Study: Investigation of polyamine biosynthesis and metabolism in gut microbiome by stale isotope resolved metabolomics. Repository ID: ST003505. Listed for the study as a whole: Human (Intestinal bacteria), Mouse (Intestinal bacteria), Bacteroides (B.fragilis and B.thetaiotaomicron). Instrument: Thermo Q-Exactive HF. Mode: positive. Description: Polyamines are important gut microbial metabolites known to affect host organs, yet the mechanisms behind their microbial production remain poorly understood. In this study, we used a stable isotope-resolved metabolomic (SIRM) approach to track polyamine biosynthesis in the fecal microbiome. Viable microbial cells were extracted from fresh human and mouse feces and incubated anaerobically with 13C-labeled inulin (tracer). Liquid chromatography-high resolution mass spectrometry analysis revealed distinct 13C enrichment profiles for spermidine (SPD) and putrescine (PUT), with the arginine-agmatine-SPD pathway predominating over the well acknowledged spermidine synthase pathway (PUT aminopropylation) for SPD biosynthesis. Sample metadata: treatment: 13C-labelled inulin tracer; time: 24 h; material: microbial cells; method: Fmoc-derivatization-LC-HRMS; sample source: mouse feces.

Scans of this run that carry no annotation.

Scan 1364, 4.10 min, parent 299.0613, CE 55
73.0475:37 91.0578:100 92.0565:6 92.0616:7 93.0548:9 225.0425:19 227.0412:6 266.9986:46 267.9991:46 268.9972:54 283.0291:38 284.0317:34 285.0284:43 299.0610:34

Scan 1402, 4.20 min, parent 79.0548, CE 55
50.0159:1 51.0238:4 53.0394:35 55.0187:2 61.0114:4 62.0193:1 63.9985:11 72.9378:1 77.0392:5 79.0548:100

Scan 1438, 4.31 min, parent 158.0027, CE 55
53.0394:3 55.9353:10 57.0708:2 60.9872:3 72.9378:5 78.9977:22 95.0493:4 97.0080:100 106.9921:19 120.0235:4 125.0026:45 128.9509:3 146.9612:2

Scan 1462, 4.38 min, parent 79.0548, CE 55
50.0160:1 51.0238:4 53.0395:34 54.0429:1 55.0186:1 61.0115:4 62.0193:1 63.9985:14 77.0392:4 79.0548:100

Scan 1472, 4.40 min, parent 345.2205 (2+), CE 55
70.0659:100 71.0692:4 86.0969:10 95.0608:3 110.0715:66 111.0748:3 138.0662:2 178.1337:13 223.1549:11 251.1495:5

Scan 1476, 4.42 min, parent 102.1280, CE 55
55.0551:8 57.0707:5 58.0660:6 59.0499:12 60.0816:7 60.9872:9 69.0342:7 73.0654:59 74.0607:13 74.0688:8 74.0971:16 78.9976:21 97.0080:100 102.1280:73

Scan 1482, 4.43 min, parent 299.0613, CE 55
73.0475:40 91.0578:100 92.0572:5 93.0546:11 225.0424:9 226.0439:9 227.0404:18 266.9991:39 267.9998:42 268.9973:46 283.0303:32 284.0307:28 285.0276:31 299.0619:22

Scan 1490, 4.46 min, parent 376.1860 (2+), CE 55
70.0658:100 71.0691:3 72.0814:5 84.0449:6 91.0546:3 119.0490:2 120.0808:24 121.0844:2 136.0755:11 169.1333:6 229.1537:3

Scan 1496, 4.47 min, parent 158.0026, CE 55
53.0394:3 55.9352:11 57.0706:2 60.9873:2 72.0450:2 72.9378:6 78.9976:23 90.9482:2 95.0496:4 97.0079:100 106.9922:17 120.0238:3 125.0025:48 128.9506:2

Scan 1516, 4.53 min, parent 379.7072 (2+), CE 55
55.0551:6 70.0658:100 71.0691:4 72.0814:56 73.0848:2 84.0449:8 102.0552:3 118.0863:4 120.0809:7 143.1176:4 199.1073:3 217.1331:7

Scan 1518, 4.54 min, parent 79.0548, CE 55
50.0160:1 51.0238:4 53.0395:34 54.0428:1 55.0187:1 61.0114:4 62.0192:1 63.9985:11 77.0392:5 79.0548:100

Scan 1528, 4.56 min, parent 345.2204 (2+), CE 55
70.0658:100 71.0692:4 86.0969:8 110.0715:57 111.0750:3 178.1336:13 223.1554:10 251.1503:4
